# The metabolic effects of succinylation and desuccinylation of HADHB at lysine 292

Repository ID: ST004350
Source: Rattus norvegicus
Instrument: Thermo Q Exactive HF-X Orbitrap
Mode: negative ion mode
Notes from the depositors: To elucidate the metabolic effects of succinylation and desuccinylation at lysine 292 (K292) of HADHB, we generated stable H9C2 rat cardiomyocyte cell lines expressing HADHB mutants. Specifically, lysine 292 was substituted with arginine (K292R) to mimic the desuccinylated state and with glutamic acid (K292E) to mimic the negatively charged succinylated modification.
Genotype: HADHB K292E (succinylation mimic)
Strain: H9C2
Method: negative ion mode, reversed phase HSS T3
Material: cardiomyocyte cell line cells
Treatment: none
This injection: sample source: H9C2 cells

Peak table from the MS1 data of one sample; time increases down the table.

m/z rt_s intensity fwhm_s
88.039 8 4.8e6 5
91.029 9 3.8e5 8
119.044 17 4.2e5 9
88.039 18 5.1e6 8
88.039 20 5.0e6 9
92.024 28 8.5e5 32
94.924 31 1.2e6 18
327.934 31 3.9e5 11
88.039 32 4.8e6 13
187.860 33 4.3e5 20
176.980 35 3.0e6 3
238.979 35 1.5e6 3
343.036 35 1.3e6 3
178.978 35 1.2e6 3
374.985 35 9.9e5 4
164.835 35 6.7e5 4
119.038 35 6.5e5 7
184.885 35 9.5e5 3
314.979 36 2.4e6 4
478.985 37 3.6e6 4
171.027 37 3.4e6 5
526.988 37 2.3e6 4
611.038 37 1.8e6 4
157.011 37 1.4e6 4
154.996 37 9.3e5 4
253.030 37 9.2e5 2
365.030 38 5.1e6 5
444.983 38 2.4e6 6
529.037 38 2.4e6 4
690.996 38 2.0e6 4
417.037 38 1.1e6 3
608.992 38 2.2e6 4
895.018 39 4.1e6 3
756.040 39 3.8e6 3
79.448 39 3.0e6 3
291.007 39 2.7e6 4
455.014 39 2.6e6 4
88.560 39 1.6e6 4
117.256 39 1.6e6 4
920.545 39 1.5e6 3
96.759 39 1.4e6 4
373.010 40 3.4e6 4
96.755 40 2.6e6 4
127.996 40 2.6e6 5
76.255 40 2.4e6 4
209.003 40 1.9e6 4
76.257 40 1.8e6 4
155.032 40 1.6e6 4
158.258 40 1.5e6 3
145.097 40 1.4e6 5
117.260 40 1.2e6 4
135.048 42 3.9e6 3
296.887 43 4.6e6 3
238.863 43 4.1e6 3
296.838 44 4.5e6 3
379.742 44 3.7e6 4
472.693 44 3.6e6 13
370.750 44 3.3e6 6
440.717 44 2.5e6 13
585.617 44 2.4e6 12
288.769 44 5.4e6 4
340.736 44 5.1e6 4
308.819 44 5.0e6 5
368.753 44 5.0e6 5
542.630 44 4.8e6 5
397.730 44 4.3e6 13
306.821 44 4.1e6 5
406.765 44 3.7e6 10
366.757 44 3.2e6 7
513.649 44 3.1e6 4
396.732 44 2.9e6 7
581.591 44 2.7e6 4
493.654 44 2.4e6 6
398.696 44 2.3e6 5
368.776 44 2.1e6 10
602.590 45 5.4e6 5
168.857 45 4.1e6 7
166.860 45 3.7e6 6
427.707 45 3.3e6 11
346.727 45 3.2e6 4
522.638 45 3.0e6 5
516.605 45 2.9e6 6
283.944 45 2.7e6 7
239.924 45 2.5e6 4
495.652 45 2.4e6 6
168.027 45 2.4e6 8
456.686 45 2.1e6 10
580.553 45 2.0e6 5
571.610 45 1.9e6 4
458.653 46 5.2e6 4
544.625 46 5.0e6 13
400.690 46 4.4e6 6
399.727 46 4.4e6 4
392.754 46 4.4e6 7
796.415 46 4.4e6 4
428.706 46 4.3e6 6
228.812 46 4.3e6 4
156.877 46 4.2e6 6
353.009 46 4.1e6 4
462.644 46 4.0e6 6
